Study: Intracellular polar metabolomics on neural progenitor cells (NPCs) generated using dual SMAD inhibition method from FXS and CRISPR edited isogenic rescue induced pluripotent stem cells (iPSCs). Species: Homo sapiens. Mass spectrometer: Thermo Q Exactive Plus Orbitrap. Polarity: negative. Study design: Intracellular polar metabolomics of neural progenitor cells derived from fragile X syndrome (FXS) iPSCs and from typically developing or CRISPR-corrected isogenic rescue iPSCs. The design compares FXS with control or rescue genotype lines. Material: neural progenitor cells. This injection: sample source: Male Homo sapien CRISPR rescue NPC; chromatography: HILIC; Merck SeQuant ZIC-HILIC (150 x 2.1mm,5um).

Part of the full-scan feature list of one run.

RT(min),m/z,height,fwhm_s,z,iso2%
10.26,74.992,1.3e5,16,-,-
10.26,191.093,1.1e5,6,-,-
10.26,158.071,1.0e5,9,-,-
10.26,155.035,1.0e5,9,-,-
10.26,169.051,1.0e5,9,-,-
10.26,285.089,8.9e4,13,-,-
10.26,89.013,8.6e4,10,-,-
10.26,460.069,7.5e4,10,-,-
10.26,96.044,7.3e4,6,-,-
10.26,303.107,7.2e4,11,-,-
10.27,540.993,1.7e5,13,1,-
10.27,630.279,1.4e5,14,1,-
10.27,557.015,9.1e4,16,-,-
10.27,456.093,9.0e4,13,1,-
10.29,146.035,2.4e5,11,-,-
10.29,201.077,1.6e5,13,-,-
10.29,232.952,1.5e5,17,-,-
10.29,130.032,9.3e4,11,-,-
10.29,463.031,7.1e4,10,-,-
10.29,386.014,1.3e5,15,-,-
10.31,421.066,1.0e5,13,-,-
10.31,232.979,9.3e4,10,-,-
10.31,168.990,7.2e4,12,-,-
10.31,224.094,6.8e4,11,-,-
10.31,251.105,6.6e4,13,-,-
10.33,164.950,1.2e5,19,-,-
10.33,270.932,8.8e4,12,-,-
10.33,118.950,8.4e4,26,-,-
10.33,258.932,7.8e4,13,-,-
10.33,436.827,7.0e4,43,-,-
10.33,179.034,7.0e4,16,-,-
10.33,151.012,6.8e4,7,-,-
10.36,150.011,2.1e5,14,-,-
10.36,100.984,1.0e5,27,-,-
10.36,288.942,9.0e4,11,-,-
10.38,139.937,1.6e5,33,-,-
10.38,306.908,1.3e5,35,-,-
10.38,152.926,1.0e5,50,-,-
10.38,272.924,8.1e4,16,-,-
10.41,289.068,6.7e5,10,1,-
10.41,271.057,4.0e5,9,1,-
10.41,96.965,1.1e5,9,-,-
10.41,436.802,1.1e5,20,-,-
10.41,252.983,1.0e5,10,-,-
10.41,232.028,8.5e4,52,-,-
10.41,454.813,1.4e5,22,1,12
10.41,297.869,9.9e4,20,1,-
10.43,109.941,1.2e5,33,-,-
10.43,452.824,9.1e4,26,-,-
10.43,118.021,7.8e4,19,-,-
10.45,255.913,2.3e5,26,-,-
10.45,314.905,1.8e5,43,-,-
10.45,256.910,1.5e5,26,-,-
10.45,176.950,9.5e4,32,-,-
10.45,256.917,9.0e4,23,-,-
10.45,238.899,8.6e4,26,-,-
10.45,139.039,8.6e4,24,-,-
10.45,316.885,7.7e4,24,-,-
10.45,254.928,7.3e4,22,-,-
10.48,174.954,9.5e4,9,-,-
10.48,185.046,8.0e4,6,-,-
10.48,512.791,7.5e4,24,1,-
10.48,219.014,7.2e4,14,-,-
10.48,514.780,6.9e4,23,-,-
10.48,136.039,6.6e4,10,-,-
10.48,294.881,4.8e5,30,-,-
10.50,195.007,3.6e5,10,-,-
10.50,315.879,3.2e5,23,-,-
10.50,372.858,2.8e5,30,1,-
10.50,339.200,2.5e5,37,-,-
10.50,408.879,2.4e5,26,1,-
10.50,363.051,2.4e5,16,-,-
10.50,236.910,2.3e5,28,-,-
10.50,316.877,2.2e5,26,-,-
10.50,526.135,1.3e5,10,1,-
10.50,135.011,1.2e5,40,-,-
10.50,236.988,9.3e4,20,-,-
10.50,150.970,9.0e4,10,-,-
10.50,131.044,7.0e4,16,-,-
10.50,180.033,6.6e4,6,-,-
10.51,426.890,1.1e5,22,-,-
10.53,124.039,5.6e5,86,-,-
10.53,390.869,3.5e5,28,1,-
10.53,313.891,2.7e5,29,-,-
10.53,348.912,1.9e5,25,-,-
10.53,331.901,1.6e5,21,-,-
10.53,338.067,1.5e5,9,1,-
10.53,376.844,9.3e4,18,-,-
10.53,114.027,8.9e4,52,-,-
10.53,470.834,8.5e4,21,-,-
10.53,138.970,8.4e4,16,-,-
10.53,274.872,8.3e4,62,-,-
10.53,434.814,3.1e5,22,-,-
10.53,253.924,3.0e5,29,-,-
10.53,332.891,1.7e5,26,-,-
10.53,410.868,7.8e4,26,-,-
10.53,486.856,7.2e4,27,1,-
10.55,332.969,4.2e5,16,-,-
10.55,392.857,3.7e5,24,1,-
10.55,209.030,3.3e5,24,-,-
10.55,165.039,2.9e5,39,-,-
10.55,74.992,1.4e5,10,-,-
10.55,143.070,1.0e5,39,-,-
10.55,340.940,8.7e4,32,-,-
10.55,205.035,6.6e4,10,-,-
10.57,216.928,2.5e5,140,-,-
10.57,237.902,1.3e5,28,-,-
10.57,356.862,1.2e5,131,-,-
10.57,78.955,1.1e5,43,-,-
10.57,189.003,9.3e4,16,-,-
10.57,454.839,8.9e4,43,-,-
10.60,133.050,6.6e5,13,-,-
10.60,159.067,5.7e5,6,-,-
10.60,187.062,3.2e5,6,-,-
10.60,162.066,3.1e5,6,-,-
10.60,133.040,2.9e5,6,-,-
10.60,116.024,2.3e5,4,-,-
10.60,184.062,2.2e5,7,-,-
10.60,108.038,2.1e5,6,-,-
10.60,173.082,2.0e5,6,-,-
10.60,164.046,1.8e5,6,-,-
10.60,174.066,1.7e5,6,-,-
10.60,120.019,1.7e5,6,-,-
10.60,158.046,1.7e5,6,-,-
10.60,185.082,1.6e5,6,-,-
10.60,132.019,1.6e5,6,-,-
10.60,89.013,1.6e5,4,-,-
10.60,196.062,1.5e5,4,-,-
10.60,148.062,1.5e5,9,-,-
10.60,119.060,1.4e5,4,-,-
10.60,211.073,1.4e5,7,-,-
10.60,161.082,1.4e5,4,-,-
10.60,155.035,1.4e5,4,-,-
10.60,169.051,1.4e5,6,-,-
10.60,199.062,1.3e5,7,-,-
10.60,94.003,1.2e5,7,-,-
10.60,164.082,1.1e5,7,-,-
10.60,198.917,1.1e5,35,-,-
10.60,162.078,1.0e5,6,-,-
10.60,135.066,1.0e5,6,-,-
10.60,410.946,1.0e5,16,1,-
10.60,158.071,9.0e4,6,-,-
10.60,118.003,8.4e4,9,-,-
10.60,149.035,8.1e4,6,-,-
10.60,259.013,8.0e4,23,-,-
10.60,147.055,7.1e4,10,-,-
10.60,332.899,6.9e4,30,-,-
10.60,150.041,6.8e4,12,-,-
10.62,124.006,1.4e5,37,-,-
10.62,94.982,9.9e4,7,-,-
10.62,96.044,8.4e4,12,-,-
10.62,110.043,8.3e4,16,-,-
10.62,127.003,7.2e4,13,-,-
10.63,226.942,6.1e5,16,-,-
10.63,237.091,2.1e5,42,-,-
10.65,156.935,3.8e5,19,-,-
10.65,322.930,3.6e5,12,-,-
10.65,324.919,1.9e5,12,-,-
10.65,236.023,1.9e5,12,-,-
10.65,384.886,1.6e5,12,1,-
10.65,165.018,8.3e4,30,-,-
10.65,132.029,7.8e4,6,-,-
10.67,400.907,7.8e4,10,1,-
10.67,185.111,7.1e4,17,-,-
10.67,200.986,6.5e4,7,-,-
10.69,96.976,4.6e5,35,-,-
10.69,246.062,3.4e5,12,1,-
10.69,288.950,2.6e5,12,-,-
10.69,228.051,1.9e5,11,1,-
10.69,96.971,1.8e5,6,-,-
10.69,588.076,1.5e5,10,1,-
10.69,118.021,6.7e4,7,-,-
10.72,148.963,3.8e5,16,-,-
10.72,186.964,1.5e5,14,-,-
10.72,340.931,9.0e4,12,1,14
10.72,288.888,8.1e4,13,-,-
10.72,116.927,7.8e4,39,-,-
10.72,287.953,6.9e4,13,-,-
10.72,117.054,6.8e4,12,-,-
10.74,98.955,6.2e5,10,-,-
10.74,262.953,8.5e4,9,-,-
10.74,275.089,8.2e4,11,-,-
10.77,149.046,4.2e5,24,-,-
10.77,228.089,2.3e5,3,-,-
10.77,119.060,2.2e5,6,-,-
10.77,89.013,2.1e5,4,-,-
10.77,135.030,2.0e5,7,-,-
10.77,156.056,1.9e5,4,-,-
10.77,166.061,1.8e5,26,-,-
10.77,196.062,1.7e5,7,-,-
10.77,191.057,1.7e5,10,-,-
10.77,205.072,1.5e5,9,-,-
10.77,158.071,1.4e5,9,-,-
10.77,199.062,1.3e5,9,-,-
10.77,239.105,1.3e5,4,-,-
10.77,275.018,1.3e5,13,-,-
10.77,149.035,1.3e5,7,-,-
10.77,203.093,1.2e5,6,-,-
10.77,199.073,1.2e5,7,-,-
10.77,203.056,1.2e5,20,-,-
10.77,223.073,1.2e5,3,-,-
10.77,176.046,1.2e5,7,-,-
10.77,170.046,1.1e5,10,-,-
10.77,118.003,1.1e5,6,-,-
10.77,213.078,1.0e5,6,-,-
10.77,177.041,1.0e5,14,-,-
10.77,147.055,9.6e4,9,-,-
10.77,224.094,9.4e4,4,-,-
10.77,149.054,9.2e4,6,-,-
10.77,153.030,8.3e4,10,-,-
10.77,150.041,8.2e4,14,-,-
10.77,117.045,8.1e4,6,-,-
10.77,267.100,7.8e4,6,-,-
10.77,148.014,7.8e4,13,-,-
10.79,305.069,3.3e5,10,2,-
10.79,110.974,1.6e5,83,-,-
10.79,96.964,1.3e5,10,-,-
10.79,140.045,9.4e4,9,-,-
10.82,247.057,5.8e5,12,-,-
10.82,229.046,2.7e5,12,-,-
10.82,261.073,1.8e5,12,-,-
10.82,264.943,1.4e5,19,-,-
10.82,613.142,1.4e5,13,-,-
10.82,103.002,1.1e5,27,-,-
10.82,94.982,1.1e5,12,-,-
10.82,118.021,8.9e4,16,-,-
10.84,231.051,7.2e4,12,-,-
10.84,331.892,6.9e4,12,-,-
10.86,80.964,5.3e5,7,-,-
10.86,138.970,3.3e5,14,-,-
10.86,175.936,3.1e5,12,-,-
10.86,96.962,2.9e5,10,-,-
10.86,332.881,2.1e5,12,1,-
10.86,426.879,1.9e5,13,1,-
10.86,79.956,1.9e5,16,-,-
10.86,350.891,1.2e5,12,-,-
10.86,96.989,1.1e5,9,-,-
10.86,103.998,1.0e5,12,-,-
10.86,96.963,1.0e5,10,-,-
10.86,96.971,8.5e4,6,-,-
10.86,408.869,7.3e4,12,1,-
10.86,97.963,7.1e4,6,-,-
10.87,236.894,1.7e5,12,-,-
10.87,253.914,1.5e5,12,-,-
10.87,282.953,1.0e5,13,-,-
10.87,410.857,6.8e4,12,-,-
10.89,254.904,4.7e5,10,-,-
10.89,270.925,4.2e5,12,-,-
10.89,330.892,3.6e5,13,-,-
10.89,98.963,3.4e5,12,-,-
10.89,97.958,2.9e5,12,-,-
10.89,314.871,2.3e5,12,-,-
10.89,196.923,1.6e5,9,-,-
10.89,272.914,1.6e5,12,-,-
10.89,96.928,1.1e5,12,-,-
10.89,156.926,1.0e5,9,-,-
10.89,130.035,7.9e4,10,-,-
10.89,117.054,7.9e4,10,-,-
10.89,96.044,7.3e4,13,-,-
10.89,132.029,7.3e4,12,-,-
10.91,96.955,2.9e5,7,-,-
10.91,94.003,1.5e5,13,-,-
10.91,134.041,7.2e4,6,-,-
10.94,189.040,2.8e5,13,-,-
10.96,360.024,1.0e5,11,-,-
10.96,352.959,8.8e4,13,-,-
10.98,80.964,5.6e5,10,-,-
10.98,130.997,1.0e5,16,-,-
10.98,132.037,7.8e4,30,-,-
11.01,504.930,1.5e5,19,-,-
11.01,132.019,1.3e5,19,-,-
11.01,155.035,1.3e5,19,-,-
11.01,135.019,1.1e5,13,-,-
11.01,232.084,1.1e5,4,-,-
11.01,244.084,1.1e5,4,-,-
11.01,165.066,1.1e5,7,-,-
11.01,162.030,9.4e4,12,-,-
11.01,213.078,9.1e4,17,-,-
11.01,137.071,8.9e4,12,-,-
11.01,136.039,8.7e4,29,-,-
11.01,251.962,8.2e4,12,-,-
11.01,137.046,7.7e4,7,-,-
11.01,269.116,7.3e4,7,-,-
11.01,238.073,7.1e4,4,-,-
11.01,155.045,7.1e4,9,-,-
11.01,126.018,6.8e4,12,-,-
11.01,312.942,9.7e4,19,-,-
11.03,372.971,3.5e5,17,-,-
11.03,371.975,8.6e4,17,-,-
11.06,294.994,4.5e5,23,1,3
11.06,130.022,1.1e5,14,-,-
11.06,293.997,1.0e5,36,-,-
11.06,450.949,7.3e4,36,-,-
11.06,154.050,7.1e4,7,-,-
11.06,154.998,7.1e4,9,-,-
11.06,96.965,6.6e4,6,-,-
11.08,262.057,3.8e5,13,1,-
11.08,205.072,1.5e5,10,-,-
11.08,146.054,1.4e5,23,-,-
11.08,169.051,1.4e5,6,-,-
11.08,191.032,1.4e5,9,-,-
11.08,203.093,1.3e5,13,-,-
11.08,178.072,1.1e5,9,-,-
11.08,227.105,9.4e4,33,-,-
11.08,190.935,9.3e4,17,-,-
11.08,114.027,8.5e4,126,-,-
11.08,259.046,7.1e4,17,-,-
11.10,124.039,5.8e5,13,-,-
11.10,122.975,1.7e5,10,-,-
11.10,185.111,8.0e4,30,-,-
11.10,103.998,6.7e4,6,-,-
11.13,244.046,1.9e5,13,-,-
11.13,74.992,1.6e5,53,-,-
11.16,604.071,1.7e5,12,-,-
11.18,338.989,6.9e5,19,1,3
11.18,80.964,5.6e5,7,-,-
11.18,158.925,1.2e5,38,-,-
11.18,154.086,1.1e5,9,-,-
11.18,198.917,8.8e4,22,-,-
11.18,174.954,8.7e4,22,-,-
11.18,118.008,8.2e4,10,-,-
11.18,163.049,7.4e4,7,-,-
11.18,130.035,7.1e4,13,-,-
11.18,117.055,7.1e4,17,-,-
11.18,398.956,6.7e4,19,-,-
11.20,191.009,2.1e5,6,-,-
11.20,205.035,1.8e5,29,-,-
11.20,96.965,7.5e4,14,-,-
11.22,138.030,1.5e5,6,-,-
11.22,126.019,9.9e4,7,-,-
11.22,79.029,9.7e4,7,-,-
11.22,152.926,7.7e4,54,-,-
11.22,221.067,7.1e4,6,-,-
11.22,180.077,7.1e4,6,-,-
11.22,470.835,7.0e4,46,-,-
11.22,191.033,6.7e4,6,-,-
11.25,138.055,8.3e4,129,-,-
11.25,410.868,6.5e4,20,-,-
11.27,392.857,2.7e5,68,1,-
11.27,315.880,2.3e5,72,-,-
11.27,191.010,1.8e5,10,-,-
11.27,165.018,7.9e4,33,-,-
11.27,98.973,7.5e4,7,-,-
11.27,231.014,7.2e4,7,-,-
11.28,481.978,2.7e5,18,1,-
11.28,375.846,1.1e5,77,-,-
11.30,174.954,1.2e5,12,-,-
11.30,166.017,9.1e4,13,-,-
11.30,287.052,6.7e4,10,-,-
11.32,196.894,8.9e4,23,-,-
11.32,256.918,6.7e4,65,-,-
11.32,402.057,2.6e5,10,1,-
11.32,444.012,2.3e5,10,1,-
11.32,462.023,1.4e5,10,1,-
11.32,402.045,1.2e5,10,-,-
11.34,286.068,5.0e5,10,1,-
11.34,229.084,1.5e5,7,-,-
11.34,264.101,6.9e4,17,-,-
11.37,93.008,6.5e5,17,-,-
11.37,187.062,6.1e5,16,-,-
11.37,81.044,6.1e5,29,-,-
11.37,82.040,5.9e5,29,-,-
11.37,149.046,5.9e5,23,-,-
11.37,162.066,5.8e5,17,-,-
11.37,110.035,5.8e5,26,-,-
11.37,172.062,5.6e5,7,-,-
11.37,173.046,5.6e5,16,-,-
11.37,95.024,5.5e5,26,-,-
11.37,160.051,5.4e5,17,-,-
11.37,202.073,5.4e5,16,-,-
11.37,189.078,5.4e5,17,-,-
11.37,177.077,5.3e5,17,-,-
11.37,146.035,5.2e5,16,-,-
11.37,119.024,5.2e5,16,-,-
11.37,198.078,5.1e5,16,-,-
11.37,133.040,5.0e5,16,-,-
11.37,144.056,4.9e5,16,-,-
11.37,137.035,4.8e5,38,-,-
11.37,184.062,4.5e5,6,-,-
11.37,173.083,4.5e5,16,-,-
11.37,150.030,4.1e5,16,-,-
11.37,164.046,4.1e5,16,-,-
11.37,116.024,4.0e5,16,-,-
11.37,125.035,3.9e5,26,-,-
11.37,190.073,3.8e5,16,-,-
11.37,138.066,3.8e5,17,-,-
11.37,86.023,3.7e5,63,-,-
11.37,146.071,3.7e5,25,-,-
11.37,214.073,3.7e5,16,-,-
11.37,94.003,3.6e5,6,-,-
11.37,201.078,3.6e5,6,-,-
11.37,216.088,3.5e5,25,-,-
11.37,135.030,3.5e5,26,-,-
11.37,158.046,3.4e5,16,-,-
11.37,99.019,3.2e5,27,-,-
11.37,97.039,3.2e5,26,-,-
11.37,152.046,3.2e5,17,-,-
11.37,123.019,3.2e5,16,-,-
11.37,135.055,3.2e5,16,-,-
11.37,205.073,3.1e5,9,-,-
